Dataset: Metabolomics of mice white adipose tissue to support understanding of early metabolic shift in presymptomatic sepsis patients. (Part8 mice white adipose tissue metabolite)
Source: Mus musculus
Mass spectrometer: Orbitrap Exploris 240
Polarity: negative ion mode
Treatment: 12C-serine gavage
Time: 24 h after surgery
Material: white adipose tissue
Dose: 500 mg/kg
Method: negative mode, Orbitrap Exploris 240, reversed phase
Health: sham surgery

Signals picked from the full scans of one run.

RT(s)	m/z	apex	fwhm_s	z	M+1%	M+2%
866	123.911	3.5e4	19	-	-	-
866	591.120	2.7e4	5	-	-	-
867	450.184	1.3e5	13	1	30	-
867	402.164	8.9e4	13	-	-	-
867	470.198	8.1e4	12	-	-	-
867	444.106	6.0e4	18	-	-	-
867	446.103	5.9e4	16	-	-	-
867	171.947	5.5e4	14	-	-	-
867	712.459	5.3e4	10	-	-	-
867	248.922	4.4e4	12	-	-	-
867	404.954	4.1e4	17	-	-	-
867	202.929	4.1e4	9	-	-	-
867	162.933	3.9e4	16	-	-	-
867	617.768	3.7e4	9	-	-	-
867	538.186	3.5e4	9	-	-	-
867	542.180	3.5e4	9	-	-	-
867	146.884	3.3e4	10	-	-	-
867	261.881	3.3e4	12	-	-	-
867	187.098	3.2e4	7	-	-	-
867	192.890	3.1e4	15	-	-	-
867	203.074	3.1e4	22	-	-	-
867	142.929	3.1e4	3	-	-	-
867	287.939	3.0e4	5	-	-	-
867	102.934	9.2e4	17	-	-	-
867	624.707	4.1e4	8	-	-	-
867	214.926	3.6e4	5	-	-	-
867	290.890	3.2e4	17	-	-	-
867	181.907	3.1e4	19	-	-	-
867	342.825	2.9e4	6	-	-	-
868	473.191	6.4e4	12	-	-	-
868	134.988	3.8e4	4	-	-	-
869	445.239	6.2e4	13	-	-	-
869	260.917	5.0e4	53	-	-	-
869	132.923	4.1e4	60	-	-	-
869	468.816	4.1e4	20	-	-	-
869	553.876	3.6e4	14	-	-	-
869	130.984	3.2e4	32	-	-	-
869	101.981	3.2e4	19	-	-	-
869	220.945	3.1e4	5	-	-	-
869	378.845	3.1e4	6	-	-	-
